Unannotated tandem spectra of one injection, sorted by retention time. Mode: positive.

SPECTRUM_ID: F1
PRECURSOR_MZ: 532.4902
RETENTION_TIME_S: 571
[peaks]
107.967 12; 113.057 6; 127.148 5; 141.115 6;
145.970 6; 177.092 6; 192.945 7; 227.201 100;
228.203 15; 243.937 4; 249.141 5; 249.173 5;
255.241 5; 261.109 5; 265.018 6; 266.171 6;
277.926 5; 293.903 5; 309.190 5; 312.277 5;
365.132 8; 377.775 5; 393.055 6; 399.177 5;
422.822 6; 515.432 6; 529.364 5

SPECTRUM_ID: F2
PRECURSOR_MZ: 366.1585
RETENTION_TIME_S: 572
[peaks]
129.985 96; 161.119 100; 243.100 74

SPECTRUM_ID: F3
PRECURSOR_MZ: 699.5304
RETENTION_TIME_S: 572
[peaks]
115.110 5; 173.155 7; 231.194 6; 696.010 71;
696.511 100; 697.012 49; 697.513 15; 698.018 9

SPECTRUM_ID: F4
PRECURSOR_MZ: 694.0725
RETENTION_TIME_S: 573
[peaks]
115.111 75; 117.092 95; 173.153 96; 175.134 25;
231.195 40; 233.177 41; 269.723 26; 289.240 17;
298.743 19; 307.249 15; 309.279 21; 311.290 17;
429.284 15; 503.350 21; 685.019 100; 685.522 79;
686.023 35; 686.531 29; 687.487 31; 687.994 51;
688.499 28; 692.490 16

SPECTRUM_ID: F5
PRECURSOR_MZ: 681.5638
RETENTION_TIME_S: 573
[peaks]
102.871 41; 115.109 100; 173.153 66; 174.154 33;
214.159 39; 227.199 61; 228.201 61; 231.197 71;
264.183 38; 283.258 74; 284.265 82; 290.224 36;
298.736 57; 302.206 34; 322.231 39; 328.756 38;
330.239 38; 337.104 87; 338.110 34; 339.117 43;
347.286 41; 349.245 38; 357.283 36; 365.136 97;
366.137 56; 394.811 44; 406.315 36; 407.285 34;
407.325 34; 415.325 36; 444.838 38; 451.289 41;
472.364 43; 481.349 41; 678.561 52; 679.546 38

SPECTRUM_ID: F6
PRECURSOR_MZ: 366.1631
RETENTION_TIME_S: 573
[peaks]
89.062 71; 129.990 45; 145.994 48; 151.094 40;
163.075 57; 243.096 100; 282.954 45; 284.818 43;
347.290 50

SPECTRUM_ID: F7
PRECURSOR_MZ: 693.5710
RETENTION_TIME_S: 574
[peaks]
115.111 42; 116.115 14; 117.089 15; 173.154 100;
174.154 16; 175.132 21; 185.133 17; 212.180 9;
214.156 37; 231.194 60; 232.196 12; 233.176 32;
241.200 16; 243.176 40; 269.718 39; 270.220 11;
272.198 37; 272.700 10; 289.236 38; 291.213 29;
298.739 15; 299.242 16; 301.220 11; 301.721 16;
327.762 10; 328.263 9; 328.763 11; 347.278 19;
349.267 11; 387.274 11; 405.317 17; 463.361 10;
480.387 9; 685.017 17; 685.525 9; 687.495 10

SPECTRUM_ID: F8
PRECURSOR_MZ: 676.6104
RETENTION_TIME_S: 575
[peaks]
115.114 8; 117.093 6; 133.085 9; 133.985 7;
175.133 9; 192.938 8; 203.132 11; 204.156 8;
214.136 9; 216.926 7; 227.200 100; 228.204 18;
231.194 9; 235.296 7; 237.221 7; 255.232 7;
278.729 7; 283.263 64; 284.264 8; 285.269 5;
337.103 40; 338.106 8; 356.783 10; 365.139 36;
366.131 8; 398.271 8; 422.004 7; 451.855 7;
489.881 7; 549.716 9; 643.937 8; 659.549 8;
663.451 5; 669.435 8; 672.489 7; 673.499 12

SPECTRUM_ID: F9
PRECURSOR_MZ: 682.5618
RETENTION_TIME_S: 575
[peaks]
115.111 26; 116.111 31; 117.092 25; 184.891 25;
229.206 27; 236.245 25; 241.210 26; 251.179 30;
283.254 21; 291.213 20; 299.729 26; 330.734 33;
338.107 19; 347.269 21; 365.138 100; 366.143 57;
369.791 22; 377.327 23; 380.341 27; 412.869 26;
425.302 21; 465.333 21; 477.853 23; 511.127 31;
538.447 26; 540.433 26; 541.917 23; 554.050 30;
554.865 28; 573.775 28; 591.366 25; 621.436 21;
674.502 25; 679.009 20; 680.471 23; 680.974 37

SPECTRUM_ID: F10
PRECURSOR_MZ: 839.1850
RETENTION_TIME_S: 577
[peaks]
102.064 40; 115.113 50; 117.091 46; 133.080 38;
141.111 46; 173.154 87; 221.137 46; 227.200 37;
231.191 100; 233.176 35; 277.218 37; 291.230 46;
292.226 40; 339.095 40; 359.270 38; 371.239 37;
385.758 37; 432.786 52; 453.776 46; 462.975 44;
465.348 37; 487.350 42; 517.431 37; 656.817 50;
669.730 37; 679.469 38; 715.490 42; 718.482 44;
719.346 37; 737.504 37; 836.430 38; 836.775 38;
837.101 50; 837.143 42; 837.293 42; 837.637 60

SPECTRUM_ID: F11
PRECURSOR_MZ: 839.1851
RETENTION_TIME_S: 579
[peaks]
115.111 95; 117.090 32; 118.094 34; 165.126 32;
173.155 100; 175.129 32; 231.193 54; 233.177 49;
252.198 34; 290.241 34; 291.272 39; 311.219 49;
367.220 34; 369.796 37; 372.255 42; 407.309 42;
424.315 37; 429.289 34; 484.755 37; 539.930 36;
617.457 32; 673.626 32; 722.137 32; 784.194 34;
830.129 32; 833.632 49; 835.536 41; 835.855 32;
836.133 37; 836.268 32; 837.175 63; 837.593 34

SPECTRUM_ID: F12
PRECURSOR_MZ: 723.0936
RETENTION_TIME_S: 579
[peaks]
115.113 26; 117.097 26; 145.042 24; 159.136 25;
162.102 25; 173.150 63; 177.092 24; 211.164 30;
231.197 43; 233.183 41; 243.094 23; 251.157 26;
255.156 33; 269.242 26; 271.223 23; 282.249 24;
283.269 24; 291.218 23; 291.920 25; 299.730 26;
308.313 28; 311.224 38; 385.278 25; 591.508 26;
705.686 26; 714.033 67; 714.546 33; 715.039 26;
715.895 24; 719.874 55; 720.178 29; 720.224 62;
720.621 28; 721.315 100; 721.519 34

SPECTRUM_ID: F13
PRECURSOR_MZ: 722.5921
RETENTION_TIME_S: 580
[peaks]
114.850 33; 115.111 76; 117.093 34; 129.989 33;
162.908 33; 173.158 100; 174.947 36; 231.194 31;
233.173 70; 255.229 33; 283.261 37; 356.783 34;
365.133 42; 368.264 34; 369.253 52; 385.809 37;
405.321 36; 422.793 33; 659.320 36; 702.483 33;
706.728 39; 714.033 31; 714.552 51; 719.876 55;
720.217 34; 720.531 69; 720.619 46

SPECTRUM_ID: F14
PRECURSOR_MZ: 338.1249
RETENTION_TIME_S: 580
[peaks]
148.959 100; 269.861 95; 319.201 91; 319.287 81

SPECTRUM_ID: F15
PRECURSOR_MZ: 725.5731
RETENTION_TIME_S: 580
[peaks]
115.074 8; 115.110 8; 117.091 15; 146.092 5;
173.152 7; 175.136 5; 185.129 5; 231.194 7;
232.181 5; 235.208 5; 257.106 5; 269.722 5;
309.207 6; 338.129 6; 347.292 5; 356.783 5;
541.409 7; 686.427 5; 695.477 5; 696.127 5;
706.499 6; 714.042 12; 715.036 9; 721.866 7;
722.312 6; 722.550 80; 722.823 7; 722.959 5;
723.054 100; 723.192 9; 723.555 47; 723.653 10;
723.989 5; 724.049 15

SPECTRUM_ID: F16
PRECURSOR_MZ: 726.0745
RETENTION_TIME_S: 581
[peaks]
115.110 10; 117.091 8; 159.133 5; 173.152 19;
175.135 16; 270.217 5; 291.719 5; 297.219 5;
298.742 6; 301.218 6; 321.262 5; 328.258 9;
429.278 7; 553.372 5; 558.490 6; 685.440 7;
714.531 11; 715.030 10; 721.870 5; 722.550 74;
722.783 6; 723.051 100; 723.555 74; 724.055 36;
724.554 13

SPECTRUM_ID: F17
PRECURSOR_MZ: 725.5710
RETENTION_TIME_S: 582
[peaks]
115.109 10; 173.154 11; 175.137 4; 231.198 6;
369.263 4; 714.037 6; 714.544 6; 715.046 5;
722.552 100; 723.053 97; 723.556 43; 724.059 20

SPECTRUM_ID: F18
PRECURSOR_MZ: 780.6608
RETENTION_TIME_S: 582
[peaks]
101.060 9; 109.101 8; 116.081 9; 121.101 9;
131.085 8; 227.199 84; 228.209 19; 231.200 11;
233.172 9; 243.174 10; 244.167 11; 255.232 100;
256.235 17; 260.936 9; 276.883 9; 277.924 10;
278.225 8; 299.241 10; 299.265 8; 302.195 9;
304.880 9; 307.737 8; 319.737 8; 337.113 9;
344.867 9; 363.874 9; 423.835 10; 429.276 8;
434.362 8; 463.265 11; 530.019 8; 580.720 13;
643.795 9; 680.214 9; 748.824 8; 777.557 14

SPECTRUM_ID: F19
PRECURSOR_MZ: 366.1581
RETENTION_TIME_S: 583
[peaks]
135.083 97; 147.125 63; 151.099 66; 215.183 59;
243.099 100; 247.240 75; 364.117 63

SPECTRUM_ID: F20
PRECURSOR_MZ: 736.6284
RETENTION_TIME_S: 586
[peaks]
117.090 7; 120.986 8; 125.076 7; 134.115 7;
173.153 13; 174.157 8; 175.140 13; 212.145 8;
227.202 92; 227.248 8; 228.203 13; 232.193 8;
233.178 8; 251.189 9; 255.156 8; 255.231 100;
256.236 15; 260.160 8; 269.242 8; 283.264 27;
296.243 9; 296.808 7; 298.736 9; 299.293 8;
310.282 8; 342.763 9; 359.003 8; 360.753 8;
401.309 10; 430.918 9; 525.868 7; 541.409 7;
725.507 8; 731.980 8; 733.524 12; 734.615 11

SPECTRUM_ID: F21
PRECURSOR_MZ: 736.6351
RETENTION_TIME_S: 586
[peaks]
97.070 9; 99.080 8; 101.095 7; 115.087 8;
116.115 7; 117.088 8; 158.968 16; 173.156 9;
227.200 86; 228.203 21; 229.206 8; 231.188 7;
233.176 12; 239.148 8; 255.230 100; 256.233 10;
267.165 7; 269.247 10; 280.175 8; 283.268 17;
298.738 7; 299.286 7; 309.211 8; 335.236 8;
347.279 8; 348.280 9; 356.269 10; 367.261 7;
380.311 9; 452.354 8; 457.987 8; 531.678 8;
642.712 9; 669.786 8; 733.022 8; 733.516 15

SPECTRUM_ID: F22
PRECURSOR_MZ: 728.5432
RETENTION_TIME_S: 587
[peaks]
115.112 7; 173.152 9; 233.174 4; 283.262 5;
716.508 6; 717.531 10; 725.028 35; 725.532 100;
726.034 44; 726.534 21

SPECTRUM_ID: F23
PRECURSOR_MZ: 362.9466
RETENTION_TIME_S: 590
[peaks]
105.036 16; 158.961 32; 163.074 100; 163.098 28;
164.078 32; 224.884 23; 226.951 16; 249.974 24;
348.432 24

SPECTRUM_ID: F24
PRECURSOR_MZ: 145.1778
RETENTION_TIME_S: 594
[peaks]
98.960 5; 99.966 7; 100.112 100; 101.113 5;
101.964 14; 103.954 8; 105.933 6; 105.955 7;
115.964 12; 115.987 6; 116.977 12; 117.961 12;
118.967 16; 120.946 6; 121.967 18; 123.967 5;
124.960 5; 125.989 6; 126.961 10; 127.974 7;
128.145 8; 128.959 4; 129.975 6; 131.962 8;
133.970 8

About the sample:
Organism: Homo sapiens
MS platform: maXis
Material: skin swab
Data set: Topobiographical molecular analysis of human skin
